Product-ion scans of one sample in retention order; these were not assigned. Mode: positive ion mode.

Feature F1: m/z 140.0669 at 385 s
strong (>30%): 84.9575 102.9711 140.0665
medium (5-30%): 96.0890

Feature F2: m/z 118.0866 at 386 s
strong (>30%): 118.0868
medium (5-30%): 117.0217 118.0390 118.3696

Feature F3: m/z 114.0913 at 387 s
strong (>30%): 114.0920
medium (5-30%): 96.0831

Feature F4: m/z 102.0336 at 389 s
strong (>30%): 79.0129 88.0217 97.0278
medium (5-30%): 102.0320

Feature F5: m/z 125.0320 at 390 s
strong (>30%): 124.0368 125.0324 125.0856

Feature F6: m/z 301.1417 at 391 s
strong (>30%): 301.1436
medium (5-30%): 215.0991 248.0560 255.1698 275.1589 277.1808 277.9359 299.1765 299.3451

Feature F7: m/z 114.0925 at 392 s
strong (>30%): 96.0774 114.0905
medium (5-30%): 92.0442 97.0679

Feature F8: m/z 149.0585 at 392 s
strong (>30%): 133.0842 149.0558

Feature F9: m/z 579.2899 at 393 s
strong (>30%): 301.1414 302.1494
medium (5-30%): 177.0494 188.9176 226.9522 294.8696 301.1773 303.1511 334.1857 337.0993 370.8638 385.0157 386.9959 390.0798 396.9098 401.0314 469.8303 476.7587 537.0706 560.0469 576.3570 577.0731

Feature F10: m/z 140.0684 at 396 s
strong (>30%): 82.0222 102.9737 108.0232 120.9793 130.0219 140.0705
medium (5-30%): 111.0903

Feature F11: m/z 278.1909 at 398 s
strong (>30%): 91.0513 91.0797 107.0688 218.1038 231.9268 234.1422 235.1440

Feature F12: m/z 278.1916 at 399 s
strong (>30%): 91.0551 105.0685 149.0234 191.0908 195.8022 202.0094 209.0199 238.8716 250.9574 251.0235 257.0818 259.0618 278.1887
medium (5-30%): 109.1337 192.0841

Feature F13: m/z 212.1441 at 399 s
strong (>30%): 82.0241 120.0845 133.0658 133.9755 134.0169 149.0655 149.9405 151.9776 163.0359 168.9444 169.0891 192.9447 212.1457
medium (5-30%): 195.1240 197.1927

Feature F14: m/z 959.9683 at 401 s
strong (>30%): 461.2257 640.1653 660.8719 736.6954 799.1647 892.9356 959.9705
medium (5-30%): 91.0569 220.0426 360.9125 429.1355 511.9721 681.6900 823.7238 834.2439 837.5718 849.5524 864.8890 892.7811 900.8300 957.6106 957.9797

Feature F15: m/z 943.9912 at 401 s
strong (>30%): 140.0671 378.0070 557.0681 943.9969
medium (5-30%): 232.9632 398.8924 404.0267 501.1223 512.9127 523.1291 525.1134 545.9663 548.7150 558.9229 585.1862 670.4116 718.7892 802.6697 817.4937 829.8858 855.8218 877.0156

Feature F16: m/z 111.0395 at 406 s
strong (>30%): 87.0073 96.0110 99.0105 100.0100

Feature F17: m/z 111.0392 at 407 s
strong (>30%): 77.9966 79.0164 87.0035 88.0236 97.0266 99.0164 100.0119 109.0193
medium (5-30%): 96.0149

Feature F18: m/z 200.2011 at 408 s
strong (>30%): 200.2030
medium (5-30%): 82.9465 85.1169 97.1010 176.0850 176.9725

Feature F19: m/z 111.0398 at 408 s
strong (>30%): 79.0174 88.0264 88.9690 90.0089 97.0253 98.0298 99.0145 107.0235 109.0152
medium (5-30%): 91.0265

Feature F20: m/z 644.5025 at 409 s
strong (>30%): 113.1362 127.1455 133.0864 177.1154 226.9491 255.1281 288.9292 303.9192 328.0721 354.9363 362.8639 386.9489 460.3641 467.0120 469.7741 514.7512 541.0906 571.0334 584.7054 601.1390 617.7510 627.4688

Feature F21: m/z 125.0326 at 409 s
strong (>30%): 90.0221 97.0266 107.9524 125.0347

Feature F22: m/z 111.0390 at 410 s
strong (>30%): 79.0165 79.0978 86.9999 88.0302 96.0130 97.0307 99.0162
medium (5-30%): 92.0250 98.9631 101.8615

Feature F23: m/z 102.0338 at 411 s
strong (>30%): 79.0218 88.0229
medium (5-30%): 97.0286 100.0955

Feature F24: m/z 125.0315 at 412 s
strong (>30%): 113.0474 125.0316

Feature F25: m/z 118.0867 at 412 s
strong (>30%): 118.0861
medium (5-30%): 100.0239 108.7808

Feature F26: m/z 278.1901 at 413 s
strong (>30%): 80.9472 105.0745 149.0244 160.0139 191.0823 193.0494 204.0855 210.9612 214.9763 217.0742 219.0998 233.0146 273.8409 278.1862
medium (5-30%): 235.9156 261.0715

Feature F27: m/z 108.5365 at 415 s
strong (>30%): 87.0017 96.0110 98.0121

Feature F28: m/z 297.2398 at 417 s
strong (>30%): 297.2365
medium (5-30%): 90.9755 232.9241 239.2406 256.8780 257.1489 263.1286 281.9072 285.8696

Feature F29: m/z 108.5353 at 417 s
strong (>30%): 89.5062 98.0151 98.5109
medium (5-30%): 101.3346

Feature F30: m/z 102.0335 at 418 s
strong (>30%): 79.0207 88.0240 97.0261 98.0261

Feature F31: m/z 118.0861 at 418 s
strong (>30%): 118.0855
medium (5-30%): 99.9545

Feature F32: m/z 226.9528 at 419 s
strong (>30%): 90.9787 127.1111 158.9623 201.1148
medium (5-30%): 80.9456 154.0235 162.0677 168.0387 179.9792

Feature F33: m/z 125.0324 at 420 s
strong (>30%): 99.0283

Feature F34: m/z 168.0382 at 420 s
strong (>30%): 85.1005 123.0809 135.0844 151.9456
medium (5-30%): 89.0590

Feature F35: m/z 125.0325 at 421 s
strong (>30%): 89.9430 97.0795

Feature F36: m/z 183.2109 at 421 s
strong (>30%): 97.9689 119.9952 124.0422 131.9764 141.9598 143.9642 156.1383 159.9675 169.0916 177.9764
medium (5-30%): 92.9619 130.9689

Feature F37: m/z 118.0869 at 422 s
strong (>30%): 118.0872
medium (5-30%): 116.5126

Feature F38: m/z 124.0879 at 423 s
strong (>30%): 100.0300 113.0412 124.0871
medium (5-30%): 111.9553

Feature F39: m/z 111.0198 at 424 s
strong (>30%): 88.0239 96.0130 98.0082 99.0131 100.0349 109.0207
medium (5-30%): 77.9984 82.0258 87.0021 97.0266 99.8729 99.8908 108.0170 108.9197

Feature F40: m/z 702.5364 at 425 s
strong (>30%): 182.9917 253.9735 474.8980 476.1812 504.3180 655.6132 702.5266
medium (5-30%): 89.0571 131.0689 133.0817 220.9310 242.9318 321.1772 362.8827 415.7989 441.2863 459.1703 501.8834 541.2198 564.8648 578.7644 629.6959

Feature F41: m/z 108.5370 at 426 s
strong (>30%): 96.0071 97.5206 98.0140 98.5126
medium (5-30%): 85.8171

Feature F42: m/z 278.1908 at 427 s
strong (>30%): 80.9454 117.0674 163.0305 163.1143 190.0805 213.9223 214.8742 233.1268 234.1357
weak (<5%): 88.9146

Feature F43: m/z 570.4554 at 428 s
strong (>30%): 89.0609 371.2306 553.4236 570.4510
medium (5-30%): 89.0759 133.0848 239.1541 337.0955 347.0407 372.2291 372.2699 378.0649 396.2484 397.0720 400.7884 470.0111 506.7943 522.0474 524.0660 527.9780 554.4391 568.8834

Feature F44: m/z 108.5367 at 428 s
strong (>30%): 96.0091 98.5137
medium (5-30%): 98.5975 100.1671

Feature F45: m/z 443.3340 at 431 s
strong (>30%): 443.3389
medium (5-30%): 140.0719 188.9094 206.9726 227.1799 250.8784 275.9506 300.9117 301.8745 319.0114 321.9688 348.1639 349.9393 374.8752 385.2381
weak (<5%): 127.8301

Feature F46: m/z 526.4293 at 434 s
strong (>30%): 89.0583 105.0235 133.0873 140.0694 177.1145 206.8895 274.9110 297.0204 327.2083 402.4096 509.4071 510.4080 511.4231 526.4355
medium (5-30%): 131.0689 188.1123 221.1377 244.1727 271.2482 315.2867 327.9315 469.3603

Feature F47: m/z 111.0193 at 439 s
strong (>30%): 88.0245 89.0083 89.0346 96.0129 97.0070 99.0124 109.0400
medium (5-30%): 100.0557

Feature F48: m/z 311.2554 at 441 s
strong (>30%): 111.0442 145.0874 159.1175 210.1190 244.1045 251.9658 308.9058 311.2545
medium (5-30%): 281.9968

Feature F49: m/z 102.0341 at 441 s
strong (>30%): 88.0246 88.8996 97.0266

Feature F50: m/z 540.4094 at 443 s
strong (>30%): 115.0771 152.0044 157.1027 186.1222 204.1528 237.1355 282.8588 291.2157 349.7607 389.1929 524.3893 532.9138 540.4094
medium (5-30%): 206.1383 215.1454 242.2074 257.2473 288.0817 334.2473 389.2556 453.8146 495.3912

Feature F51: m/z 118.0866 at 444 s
strong (>30%): 118.0860
medium (5-30%): 116.9722 117.9892

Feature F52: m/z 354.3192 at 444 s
strong (>30%): 79.0183 80.9490 95.0144 123.1184 142.1239 158.9595 175.0368 201.9301 205.9443 216.9220 218.9175 227.9595 246.8454 251.1177 282.9591 295.2861 303.2992 330.8939 331.3033 338.3417 350.3186 352.2487

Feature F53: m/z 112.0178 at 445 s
strong (>30%): 88.0022 97.0110 97.0306 110.0180

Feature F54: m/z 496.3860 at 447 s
strong (>30%): 178.1145 194.9019 204.9586 212.9005 227.1291 246.9612 274.9907 294.9381 347.7267 357.1048 377.7485 403.2043 451.3628 460.8296 479.3888 480.9919 496.3796
medium (5-30%): 125.8845 158.0687 288.9261 303.8398 438.9848

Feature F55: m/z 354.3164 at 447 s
strong (>30%): 99.0601 135.0892 147.0771 150.9378 153.0997 158.9673 230.9229 277.0252 286.8889 288.9229 296.2849 310.8379 315.2768 331.3000 333.3072 338.3404 349.3004 352.2491 354.3117
medium (5-30%): 148.0721 216.9223 315.8489

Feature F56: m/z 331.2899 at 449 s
strong (>30%): 85.1006 93.0751 141.0029 149.0610 161.0999 165.9245 207.1187 224.9712 233.2002 239.2375 254.9348 265.9253 276.8763 290.8148 307.9217 313.2821 314.2892 326.9178 331.2923
medium (5-30%): 225.1412 245.0344 308.9342

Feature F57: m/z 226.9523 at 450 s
strong (>30%): 81.0690 94.0481 126.9687 145.9533 186.9910 187.9845 225.1442

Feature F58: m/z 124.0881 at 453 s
strong (>30%): 79.0183 124.0864

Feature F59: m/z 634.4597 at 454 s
strong (>30%): 418.2512 550.3694 634.4534
medium (5-30%): 230.9286 256.8298 284.9087 301.9540 314.8036 344.8963 375.9036 380.2522 422.2123 428.6950 450.8467 489.2010 519.2513 534.7281 560.8422 584.3259 620.8035 624.2458 630.5347

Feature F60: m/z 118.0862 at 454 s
strong (>30%): 118.0856
medium (5-30%): 111.7765 115.9682

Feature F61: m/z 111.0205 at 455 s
strong (>30%): 93.0673 97.0150 99.0146
medium (5-30%): 100.8907

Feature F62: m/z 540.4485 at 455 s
strong (>30%): 523.4195 523.4933 540.4523
medium (5-30%): 113.1257 133.0846 177.1050 195.1212 221.1381 243.9060 261.1007 263.8512 264.1354 309.1926 329.3006 357.1648 387.8648 388.9579 497.0724 497.2743 498.2876 524.4171 525.4122

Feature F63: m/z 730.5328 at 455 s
strong (>30%): 90.9811 133.0933 272.3170 373.7869 387.7748 388.8089 411.0298 429.7661 443.9301 448.7684 487.1720 571.5233 580.3924 600.1018 602.7198 609.4688 621.7305 633.4587 633.9341 670.1136 680.5958 703.6012

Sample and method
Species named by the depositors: Homo sapiens
Acquired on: maXis
Preparation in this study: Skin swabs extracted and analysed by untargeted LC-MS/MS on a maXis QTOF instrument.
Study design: Skin swabs from people with psoriasis and healthy volunteers were sampled at several body sites (leg, arm, back, hand) to map skin molecules. The design compares psoriasis with healthy skin and includes swab blanks, buffer blanks and QC mixes.
Project: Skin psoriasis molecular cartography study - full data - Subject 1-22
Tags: Skin, Psoriasis
